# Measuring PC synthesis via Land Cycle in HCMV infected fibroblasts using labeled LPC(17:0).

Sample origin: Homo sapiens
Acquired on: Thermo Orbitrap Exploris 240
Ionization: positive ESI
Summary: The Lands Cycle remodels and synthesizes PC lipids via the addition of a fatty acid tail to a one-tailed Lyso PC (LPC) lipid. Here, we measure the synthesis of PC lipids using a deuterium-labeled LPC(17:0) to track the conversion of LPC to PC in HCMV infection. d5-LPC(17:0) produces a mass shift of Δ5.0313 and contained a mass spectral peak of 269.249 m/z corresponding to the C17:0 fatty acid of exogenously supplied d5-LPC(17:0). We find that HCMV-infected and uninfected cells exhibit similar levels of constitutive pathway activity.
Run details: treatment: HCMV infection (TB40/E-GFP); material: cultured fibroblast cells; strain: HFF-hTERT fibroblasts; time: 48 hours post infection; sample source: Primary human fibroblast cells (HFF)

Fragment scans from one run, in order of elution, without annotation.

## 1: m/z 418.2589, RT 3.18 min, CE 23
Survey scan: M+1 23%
<pre>
[158.8458, 99%]
[331.7816, 100%]
[341.1329, 100%]
</pre>

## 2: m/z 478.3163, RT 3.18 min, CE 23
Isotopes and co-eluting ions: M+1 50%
<pre>
[60.0613, 75%]
[70.9678, 83%]
[130.1617, 69%]
[176.0276, 100%]
[244.0305, 80%]
[369.6545, 81%]
[405.0858, 77%]
</pre>

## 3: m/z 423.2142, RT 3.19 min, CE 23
<pre>
[75.9542, 6%]
[77.8735, 7%]
[87.9939, 6%]
[109.8954, 6%]
[298.8071, 5%]
[423.2134, 100%]
</pre>

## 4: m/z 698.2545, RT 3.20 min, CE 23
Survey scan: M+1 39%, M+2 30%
<pre>
[74.0575, 52%]
[80.9478, 100%]
[221.0841, 64%]
[239.0957, 62%]
[292.9578, 61%]
[295.1025, 88%]
[310.8897, 55%]
[350.6606, 55%]
[354.9929, 53%]
[369.1215, 52%]
[497.9291, 56%]
[591.1915, 56%]
[623.1455, 58%]
</pre>

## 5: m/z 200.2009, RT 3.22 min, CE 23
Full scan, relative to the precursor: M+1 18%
<pre>
[88.0759, 1%]
[200.2009, 100%]
</pre>

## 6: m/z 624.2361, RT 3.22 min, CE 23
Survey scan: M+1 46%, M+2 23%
<pre>
[77.9269, 65%]
[80.9478, 63%]
[130.8967, 63%]
[202.0894, 100%]
[228.9701, 81%]
[253.1548, 71%]
[420.7072, 61%]
[421.3229, 62%]
[428.0529, 71%]
[533.3802, 71%]
[571.3271, 64%]
</pre>

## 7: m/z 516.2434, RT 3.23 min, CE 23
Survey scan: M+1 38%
<pre>
[55.9595, 1%]
[163.0757, 1%]
[166.9005, 1%]
[202.0660, 2%]
[228.9624, 1%]
[228.9748, 1%]
[361.1757, 1%]
[377.4117, 1%]
[426.4444, 1%]
[493.2275, 1%]
[516.2430, 100%]
</pre>

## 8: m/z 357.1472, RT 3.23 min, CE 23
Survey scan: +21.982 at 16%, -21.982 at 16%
<pre>
[61.0753, 5%]
[84.0415, 6%]
[90.0966, 6%]
[129.8407, 7%]
[162.8401, 5%]
[182.1449, 6%]
[228.9653, 9%]
[305.9181, 6%]
[357.1464, 100%]
</pre>

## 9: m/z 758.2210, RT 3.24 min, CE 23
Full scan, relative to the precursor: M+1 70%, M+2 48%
<pre>
[80.9480, 8%]
[149.0452, 12%]
[164.0636, 5%]
[167.0564, 6%]
[202.0894, 8%]
[221.0842, 11%]
[225.0421, 7%]
[239.0955, 13%]
[239.7567, 5%]
[244.7765, 5%]
[281.0511, 43%]
[295.1032, 12%]
[299.0617, 100%]
[341.0190, 10%]
[355.0697, 39%]
[359.0289, 20%]
[415.0365, 33%]
[429.0877, 48%]
[475.0006, 5%]
[490.5629, 5%]
[503.1073, 54%]
[580.6177, 6%]
</pre>

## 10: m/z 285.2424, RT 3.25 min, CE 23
<pre>
[72.8805, 84%]
[101.0385, 67%]
[123.0163, 84%]
[228.9651, 100%]
[267.0180, 71%]
</pre>

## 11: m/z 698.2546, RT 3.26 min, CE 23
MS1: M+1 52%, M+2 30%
<pre>
[202.0894, 100%]
[213.0833, 56%]
[220.8147, 50%]
[244.2650, 43%]
[265.8979, 58%]
[363.2447, 51%]
[436.1960, 57%]
[458.1297, 55%]
</pre>

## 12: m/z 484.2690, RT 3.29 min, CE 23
<pre>
[52.0784, 27%]
[228.9675, 35%]
[246.0141, 27%]
[384.7278, 27%]
[390.0681, 29%]
[475.0452, 29%]
[484.2753, 100%]
</pre>

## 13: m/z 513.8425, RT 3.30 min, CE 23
<pre>
[96.1028, 67%]
[98.0032, 78%]
[110.8869, 65%]
[111.9560, 69%]
[228.9602, 100%]
[422.2338, 73%]
[475.2940, 80%]
</pre>

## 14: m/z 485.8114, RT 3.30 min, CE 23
<pre>
[68.9205, 91%]
[182.1860, 100%]
[295.7881, 85%]
[451.3988, 96%]
</pre>

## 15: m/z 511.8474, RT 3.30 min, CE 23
<pre>
[62.0785, 95%]
[89.0598, 100%]
[110.9340, 92%]
</pre>

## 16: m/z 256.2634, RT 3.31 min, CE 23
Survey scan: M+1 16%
<pre>
[256.2632, 100%]
</pre>

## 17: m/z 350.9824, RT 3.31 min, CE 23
<pre>
[70.0242, 75%]
[90.0081, 76%]
[91.1009, 100%]
[92.0640, 72%]
[104.1071, 87%]
[124.9730, 80%]
[189.8080, 67%]
[227.8108, 94%]
</pre>

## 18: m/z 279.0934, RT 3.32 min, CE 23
<pre>
[51.0339, 8%]
[279.0929, 100%]
</pre>

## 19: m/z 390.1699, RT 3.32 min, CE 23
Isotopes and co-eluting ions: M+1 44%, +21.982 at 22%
<pre>
[74.9961, 83%]
[124.0530, 81%]
[245.7546, 80%]
[268.0954, 100%]
[270.7362, 93%]
</pre>

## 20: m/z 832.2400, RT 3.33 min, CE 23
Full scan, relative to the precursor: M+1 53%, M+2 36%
<pre>
[202.0892, 16%]
[204.2391, 8%]
[218.2600, 9%]
[221.0852, 10%]
[281.0511, 11%]
[299.0624, 22%]
[326.7794, 8%]
[341.0207, 9%]
[355.0700, 100%]
[359.0301, 9%]
[415.0381, 13%]
[429.0879, 17%]
[464.4725, 9%]
[489.0525, 7%]
[503.1079, 9%]
[525.5723, 8%]
[584.9457, 8%]
[616.7999, 8%]
[676.5048, 8%]
</pre>

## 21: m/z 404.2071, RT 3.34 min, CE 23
<pre>
[51.9993, 62%]
[53.0217, 57%]
[90.8988, 74%]
[113.0411, 60%]
[132.9303, 65%]
[157.0146, 63%]
[158.0314, 62%]
[158.1782, 66%]
[228.9669, 100%]
[247.0008, 62%]
[285.3265, 59%]
</pre>

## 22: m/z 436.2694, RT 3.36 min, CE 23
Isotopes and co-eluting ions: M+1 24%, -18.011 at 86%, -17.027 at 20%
<pre>
[81.9253, 71%]
[148.8564, 71%]
[174.1672, 73%]
[205.9824, 85%]
[228.9695, 100%]
</pre>

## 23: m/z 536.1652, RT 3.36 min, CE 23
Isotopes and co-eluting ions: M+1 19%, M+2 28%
<pre>
[69.9022, 63%]
[80.0770, 65%]
[149.9021, 68%]
[252.0478, 70%]
[281.0526, 100%]
[299.0624, 94%]
[327.7884, 65%]
</pre>

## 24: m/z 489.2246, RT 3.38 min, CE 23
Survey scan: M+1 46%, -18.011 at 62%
<pre>
[107.0574, 6%]
[144.0667, 5%]
[202.0776, 28%]
[203.0833, 7%]
[228.9694, 8%]
[287.7150, 6%]
[299.1355, 5%]
[376.1748, 5%]
[395.3304, 5%]
[398.2436, 5%]
[489.2246, 100%]
</pre>

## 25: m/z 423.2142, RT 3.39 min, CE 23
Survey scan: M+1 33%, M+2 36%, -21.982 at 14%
<pre>
[103.0590, 6%]
[161.8880, 6%]
[166.8554, 6%]
[202.0779, 36%]
[235.9337, 6%]
[302.8567, 6%]
[423.2136, 100%]
</pre>

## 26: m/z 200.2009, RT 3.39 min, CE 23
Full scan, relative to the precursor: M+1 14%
<pre>
[88.0757, 1%]
[200.2009, 100%]
</pre>

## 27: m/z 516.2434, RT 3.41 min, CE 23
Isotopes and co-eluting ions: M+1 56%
<pre>
[94.0586, 1%]
[123.0290, 1%]
[155.8829, 2%]
[228.9631, 2%]
[277.9909, 1%]
[406.0808, 1%]
[516.2429, 100%]
</pre>

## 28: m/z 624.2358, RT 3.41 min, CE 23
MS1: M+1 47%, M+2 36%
<pre>
[86.0423, 45%]
[122.0552, 54%]
[180.7870, 55%]
[202.0894, 100%]
[388.2846, 48%]
[417.3034, 55%]
</pre>

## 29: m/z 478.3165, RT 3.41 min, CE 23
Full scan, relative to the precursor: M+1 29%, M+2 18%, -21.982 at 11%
<pre>
[179.0505, 48%]
[202.0895, 100%]
[265.8309, 49%]
[303.0915, 48%]
</pre>

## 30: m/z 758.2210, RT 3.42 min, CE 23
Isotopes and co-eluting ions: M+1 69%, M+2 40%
<pre>
[80.9480, 6%]
[110.8975, 5%]
[149.0449, 11%]
[167.0557, 11%]
[197.9533, 4%]
[221.0847, 17%]
[225.0435, 12%]
[228.9627, 5%]
[239.0954, 21%]
[281.0515, 35%]
[295.1032, 9%]
[299.0615, 100%]
[341.0174, 7%]
[355.0702, 54%]
[356.7470, 5%]
[359.0281, 45%]
[415.0371, 52%]
[429.0882, 69%]
[503.1072, 59%]
[619.3892, 4%]
[711.9832, 4%]
[758.2201, 7%]
</pre>

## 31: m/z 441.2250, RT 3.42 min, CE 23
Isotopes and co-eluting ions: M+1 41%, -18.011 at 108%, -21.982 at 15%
<pre>
[80.0047, 3%]
[93.9426, 4%]
[99.9092, 4%]
[102.9159, 4%]
[133.9735, 3%]
[271.1906, 5%]
[321.8076, 4%]
[441.2245, 100%]
</pre>

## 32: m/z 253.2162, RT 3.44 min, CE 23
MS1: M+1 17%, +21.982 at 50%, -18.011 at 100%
<pre>
[219.9036, 28%]
[253.2161, 100%]
</pre>

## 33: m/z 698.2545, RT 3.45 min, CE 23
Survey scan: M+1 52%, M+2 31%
<pre>
[137.0516, 55%]
[176.8025, 52%]
[202.0897, 100%]
[239.0946, 66%]
[295.1030, 64%]
[320.9738, 50%]
</pre>

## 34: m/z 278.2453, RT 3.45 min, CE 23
<pre>
[60.8947, 67%]
[82.9487, 66%]
[165.1470, 63%]
[212.8691, 68%]
[261.9883, 71%]
[278.2466, 100%]
</pre>

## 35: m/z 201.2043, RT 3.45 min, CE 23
<pre>
[52.0039, 2%]
[75.0401, 2%]
[80.0972, 2%]
[81.1020, 2%]
[201.2044, 100%]
</pre>

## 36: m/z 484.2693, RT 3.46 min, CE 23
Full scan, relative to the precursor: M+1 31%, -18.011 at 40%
<pre>
[95.9808, 36%]
[116.0772, 36%]
[164.0130, 37%]
[184.8800, 38%]
[228.9649, 55%]
[228.9796, 43%]
[397.9331, 37%]
[484.2741, 100%]
</pre>

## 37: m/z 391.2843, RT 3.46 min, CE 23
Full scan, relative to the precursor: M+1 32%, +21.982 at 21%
<pre>
[70.9389, 100%]
[86.8928, 95%]
[104.0389, 93%]
</pre>

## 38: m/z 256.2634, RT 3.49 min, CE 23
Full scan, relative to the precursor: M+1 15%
<pre>
[256.2633, 100%]
</pre>

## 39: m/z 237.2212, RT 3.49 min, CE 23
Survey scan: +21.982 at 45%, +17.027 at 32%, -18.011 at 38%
<pre>
[125.0243, 14%]
[237.2208, 100%]
</pre>

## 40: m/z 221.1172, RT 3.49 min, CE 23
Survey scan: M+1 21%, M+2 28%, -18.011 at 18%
<pre>
[50.9581, 4%]
[66.9658, 4%]
[90.9768, 9%]
[117.0574, 4%]
[221.1173, 100%]
</pre>

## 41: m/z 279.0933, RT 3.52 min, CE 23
<pre>
[52.9662, 7%]
[137.1151, 7%]
[145.0650, 8%]
[257.9213, 8%]
[279.0929, 100%]
</pre>

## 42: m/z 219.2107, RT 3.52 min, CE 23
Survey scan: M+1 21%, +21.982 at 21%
<pre>
[51.9790, 9%]
[76.0088, 10%]
[77.9032, 9%]
[96.0784, 8%]
[113.9579, 10%]
[219.2106, 100%]
</pre>

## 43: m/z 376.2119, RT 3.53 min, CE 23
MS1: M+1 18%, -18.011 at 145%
<pre>
[51.9019, 91%]
[83.0909, 92%]
[88.9784, 93%]
[94.8870, 94%]
[102.0043, 83%]
[205.7852, 100%]
</pre>

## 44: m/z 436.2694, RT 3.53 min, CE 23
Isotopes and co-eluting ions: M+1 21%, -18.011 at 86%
<pre>
[54.0192, 100%]
[54.0548, 93%]
[54.1758, 84%]
[75.2808, 95%]
[93.3843, 92%]
[113.7283, 96%]
[124.6005, 85%]
[173.2393, 90%]
[282.1606, 97%]
</pre>

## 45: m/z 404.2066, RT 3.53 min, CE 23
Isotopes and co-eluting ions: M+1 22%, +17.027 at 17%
<pre>
[101.9666, 64%]
[103.0444, 63%]
[116.0715, 70%]
[133.1137, 69%]
[212.8252, 63%]
[212.9859, 63%]
[228.9616, 100%]
[229.1014, 73%]
[276.1027, 66%]
[300.2974, 68%]
[343.2379, 77%]
</pre>

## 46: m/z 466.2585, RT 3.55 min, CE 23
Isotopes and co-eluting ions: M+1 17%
<pre>
[51.6722, 72%]
[53.7247, 83%]
[54.7226, 77%]
[56.5796, 79%]
[60.9198, 86%]
[67.6790, 83%]
[70.7115, 93%]
[88.3218, 83%]
[104.1485, 82%]
[130.7318, 100%]
[184.5928, 77%]
[243.3053, 80%]
[401.4925, 86%]
</pre>

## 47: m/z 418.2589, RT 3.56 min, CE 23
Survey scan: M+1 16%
<pre>
[53.9896, 93%]
[171.7859, 100%]
[227.1894, 96%]
[386.4260, 99%]
</pre>

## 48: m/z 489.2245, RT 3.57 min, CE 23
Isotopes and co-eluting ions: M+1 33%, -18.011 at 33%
<pre>
[61.9274, 5%]
[97.9456, 6%]
[98.9620, 5%]
[117.8737, 5%]
[176.1701, 5%]
[204.2083, 5%]
[228.9664, 6%]
[304.1431, 7%]
[316.6777, 5%]
[384.7846, 5%]
[489.2244, 100%]
</pre>

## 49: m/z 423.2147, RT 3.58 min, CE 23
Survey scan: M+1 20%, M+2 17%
<pre>
[99.9212, 6%]
[145.1231, 5%]
[233.1304, 5%]
[366.7068, 5%]
[400.7859, 6%]
[423.2145, 100%]
</pre>

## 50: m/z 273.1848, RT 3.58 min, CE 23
<pre>
[51.0187, 6%]
[199.1487, 7%]
[218.9288, 6%]
[228.7796, 7%]
[273.1844, 100%]
</pre>

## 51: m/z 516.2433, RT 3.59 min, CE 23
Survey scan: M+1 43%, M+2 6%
<pre>
[88.0776, 2%]
[117.0961, 2%]
[127.8475, 2%]
[190.0556, 3%]
[516.2428, 100%]
</pre>
